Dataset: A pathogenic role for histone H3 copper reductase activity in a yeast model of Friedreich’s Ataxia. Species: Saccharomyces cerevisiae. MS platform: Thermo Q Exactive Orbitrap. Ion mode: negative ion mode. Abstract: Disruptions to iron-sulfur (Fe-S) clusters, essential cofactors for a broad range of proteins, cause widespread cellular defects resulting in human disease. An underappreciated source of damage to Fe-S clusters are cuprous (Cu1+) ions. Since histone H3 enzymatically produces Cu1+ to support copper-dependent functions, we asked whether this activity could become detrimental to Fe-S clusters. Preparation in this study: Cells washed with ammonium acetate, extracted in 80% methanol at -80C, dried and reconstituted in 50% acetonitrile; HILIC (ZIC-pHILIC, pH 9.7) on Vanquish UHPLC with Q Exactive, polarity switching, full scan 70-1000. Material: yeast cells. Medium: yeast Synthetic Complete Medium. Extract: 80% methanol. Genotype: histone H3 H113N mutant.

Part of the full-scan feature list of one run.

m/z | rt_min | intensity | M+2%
380.1204 | 2.95 | 6.1e4 | -
128.0390 | 2.95 | 5.4e4 | -
128.0529 | 2.95 | 4.5e4 | -
125.0709 | 2.95 | 4.4e4 | -
234.0801 | 2.95 | 3.4e4 | -
174.0221 | 2.99 | 1.3e6 | 5
186.0765 | 2.99 | 3.1e5 | -
261.1243 | 2.99 | 2.2e5 | -
130.0320 | 2.99 | 2.0e5 | -
279.1349 | 2.99 | 1.7e5 | -
232.1185 | 2.99 | 1.6e5 | -
277.0861 | 2.99 | 1.1e5 | -
374.1262 | 2.99 | 8.3e4 | -
235.1085 | 2.99 | 7.4e4 | -
277.1055 | 2.99 | 6.0e4 | -
364.1252 | 2.99 | 5.5e4 | -
382.5502 | 2.99 | 4.1e4 | -
145.0859 | 2.99 | 4.0e4 | -
319.1331 | 3.04 | 1.2e6 | 4
87.0439 | 3.04 | 5.2e5 | -
365.1521 | 3.04 | 3.2e5 | -
284.0887 | 3.04 | 2.9e5 | -
163.0601 | 3.04 | 2.4e5 | -
152.0454 | 3.04 | 1.9e5 | -
139.0502 | 3.04 | 1.8e5 | -
257.0600 | 3.04 | 1.2e5 | -
146.0081 | 3.04 | 1.2e5 | -
146.0319 | 3.04 | 1.1e5 | -
130.9301 | 3.04 | 9.8e4 | -
290.0629 | 3.04 | 8.5e4 | -
179.0377 | 3.04 | 8.1e4 | -
374.1025 | 3.04 | 7.6e4 | -
133.0536 | 3.04 | 6.2e4 | -
162.9569 | 3.04 | 5.2e4 | -
332.1157 | 3.04 | 4.9e4 | -
202.0502 | 3.04 | 4.3e4 | -
492.1760 | 3.04 | 4.1e4 | -
416.1674 | 3.09 | 1.1e6 | -
321.1123 | 3.09 | 3.0e5 | -
131.0815 | 3.09 | 2.6e5 | -
188.0557 | 3.09 | 2.5e5 | -
420.1081 | 3.09 | 1.2e5 | -
346.1315 | 3.09 | 8.8e4 | -
147.0264 | 3.09 | 8.1e4 | -
121.0494 | 3.09 | 7.6e4 | -
385.2086 | 3.09 | 7.5e4 | -
364.1563 | 3.09 | 7.2e4 | -
445.1937 | 3.09 | 6.4e4 | -
302.1723 | 3.09 | 6.2e4 | -
248.1136 | 3.09 | 5.1e4 | -
299.2087 | 3.09 | 5.1e4 | -
422.1603 | 3.09 | 4.9e4 | -
336.1664 | 3.09 | 4.8e4 | -
168.0810 | 3.09 | 4.0e4 | -
318.1125 | 3.09 | 3.9e4 | -
398.1828 | 3.09 | 3.8e4 | -
168.0657 | 3.14 | 7.8e5 | -
166.0502 | 3.14 | 4.7e5 | -
144.0655 | 3.14 | 3.2e5 | -
270.0731 | 3.14 | 3.0e5 | -
265.1193 | 3.14 | 2.9e5 | -
459.2096 | 3.14 | 1.2e5 | -
163.0423 | 3.14 | 1.1e5 | -
123.9009 | 3.14 | 1.0e5 | -
146.0471 | 3.14 | 9.6e4 | -
150.0550 | 3.14 | 8.0e4 | -
303.1256 | 3.14 | 6.9e4 | -
138.0548 | 3.14 | 6.7e4 | -
131.0450 | 3.14 | 4.7e4 | -
130.0384 | 3.14 | 4.6e4 | -
295.0682 | 3.19 | 1.6e6 | -
330.1363 | 3.19 | 9.1e5 | -
116.0527 | 3.19 | 5.9e5 | -
378.1397 | 3.19 | 5.6e5 | -
344.1519 | 3.19 | 5.2e5 | -
181.0531 | 3.19 | 5.0e5 | -
289.1100 | 3.19 | 4.0e5 | -
275.0943 | 3.19 | 2.1e5 | -
255.0886 | 3.19 | 1.9e5 | -
377.1442 | 3.19 | 1.8e5 | -
267.0736 | 3.19 | 1.7e5 | -
362.0665 | 3.19 | 1.6e5 | -
343.1552 | 3.19 | 1.4e5 | -
337.1132 | 3.19 | 1.3e5 | -
138.0662 | 3.19 | 1.2e5 | -
288.1137 | 3.19 | 9.9e4 | -
454.1639 | 3.19 | 7.7e4 | -
411.2248 | 3.19 | 7.4e4 | -
132.0654 | 3.19 | 6.2e4 | -
415.2196 | 3.19 | 5.8e4 | -
72.9918 | 3.19 | 5.5e4 | -
201.1238 | 3.24 | 8.9e5 | -
125.0344 | 3.24 | 7.5e5 | -
137.0345 | 3.24 | 4.8e5 | -
257.0778 | 3.24 | 4.6e5 | -
446.1779 | 3.24 | 4.5e5 | -
329.1399 | 3.24 | 2.4e5 | -
461.2513 | 3.24 | 1.9e5 | -
392.0768 | 3.24 | 9.8e4 | -
149.0458 | 3.24 | 5.5e4 | -
